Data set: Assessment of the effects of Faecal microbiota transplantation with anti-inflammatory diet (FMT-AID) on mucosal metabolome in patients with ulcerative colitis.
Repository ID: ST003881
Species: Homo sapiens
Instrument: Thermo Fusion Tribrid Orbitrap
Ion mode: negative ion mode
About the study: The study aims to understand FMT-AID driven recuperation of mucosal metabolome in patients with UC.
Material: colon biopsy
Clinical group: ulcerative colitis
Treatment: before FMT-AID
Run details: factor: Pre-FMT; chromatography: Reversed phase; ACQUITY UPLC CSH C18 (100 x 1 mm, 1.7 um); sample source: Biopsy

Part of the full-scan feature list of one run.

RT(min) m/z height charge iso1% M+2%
8.60 222.950 7.2e3 - - -
8.63 671.309 5.8e4 - - -
8.63 304.914 5.3e4 - - -
8.63 322.115 3.0e4 - - -
8.63 231.052 2.5e4 - - -
8.63 277.108 2.0e4 - - -
8.63 234.114 1.8e4 - - -
8.63 543.228 1.3e4 - - -
8.63 280.938 1.2e4 - - -
8.63 273.135 9.5e3 - - -
8.63 266.053 9.2e3 - - -
8.63 349.907 8.5e3 - - -
8.63 139.040 8.1e3 - - -
8.63 246.062 7.8e3 - - -
8.66 157.012 4.5e4 - - -
8.66 319.166 3.6e4 - - -
8.66 243.947 1.4e4 - - -
8.66 301.120 1.1e4 - - -
8.66 155.035 7.3e3 - - -
8.69 152.035 5.3e4 - - -
8.69 207.066 2.8e4 - - -
8.69 440.889 2.8e4 - - -
8.69 313.145 2.4e4 - - -
8.69 315.160 1.5e4 - - -
8.69 329.115 1.1e4 - - -
8.69 407.208 1.1e4 - - -
8.69 223.028 9.8e3 - - -
8.69 218.972 9.4e3 - - -
8.69 303.914 9.2e3 - - -
8.69 209.046 8.0e3 - - -
8.69 233.067 7.5e3 - - -
8.69 211.918 7.5e3 - - -
8.69 245.013 7.2e3 - - -
8.72 171.012 1.2e5 - - -
8.72 159.103 1.0e5 - - -
8.72 258.171 8.8e4 - - -
8.72 178.051 4.9e4 - - -
8.72 372.902 3.6e4 - - -
8.72 345.156 3.1e4 - - -
8.72 154.974 2.9e4 - - -
8.72 129.936 1.9e4 - - -
8.72 232.915 1.5e4 - - -
8.72 283.119 1.3e4 - - -
8.72 253.919 1.1e4 - - -
8.72 134.061 9.4e3 - - -
8.72 156.030 7.9e3 - - -
8.72 167.071 7.9e3 - - -
8.72 166.059 7.8e3 - - -
8.75 454.221 8.9e4 - - -
8.75 90.994 4.4e4 - - -
8.75 175.959 3.7e4 - - -
8.75 223.096 1.8e4 - - -
8.75 508.877 1.8e4 - - -
8.75 112.999 1.8e4 - - -
8.75 112.988 1.3e4 - - -
8.75 187.040 1.2e4 - - -
8.75 320.887 1.2e4 - - -
8.75 268.955 1.0e4 - - -
8.75 731.327 9.3e3 - - -
8.75 116.915 7.8e3 - - -
8.75 324.882 7.4e3 - - -
8.78 163.040 8.1e4 - - -
8.78 343.213 2.9e4 - - -
8.78 514.893 2.4e4 - - -
8.78 204.957 1.9e4 - - -
8.78 294.954 1.5e4 - - -
8.78 176.960 1.5e4 - - -
8.78 397.061 9.3e3 - - -
8.78 398.887 8.5e3 - - -
8.78 90.773 7.3e3 - - -
8.78 91.235 7.3e3 - - -
8.81 405.192 8.9e4 - - -
8.81 140.986 6.0e4 - - -
8.81 90.995 2.5e4 - - -
8.81 213.015 1.9e4 - - -
8.81 215.922 1.3e4 - - -
8.81 576.864 1.2e4 - - -
8.81 196.011 9.7e3 - - -
8.81 186.929 8.3e3 - - -
8.84 102.957 5.9e4 - - -
8.84 299.053 2.8e4 - - -
8.84 265.108 2.1e4 - - -
8.84 237.077 1.5e4 - - -
8.84 160.977 1.2e4 - - -
8.84 379.188 9.1e3 - - -
8.84 115.923 8.2e3 - - -
8.87 378.919 9.2e4 - - -
8.87 129.976 6.3e4 - - -
8.87 213.023 5.8e4 - - -
8.87 446.906 4.4e4 - - -
8.87 213.113 3.4e4 - - -
8.87 173.926 2.7e4 - - -
8.87 387.239 2.6e4 - - -
8.87 246.075 2.4e4 - - -
8.87 233.057 2.0e4 - - -
8.87 299.919 1.5e4 - - -
8.87 119.947 1.3e4 - - -
8.87 257.166 1.2e4 - - -
8.87 174.002 1.2e4 - - -
8.87 408.216 1.1e4 - - -
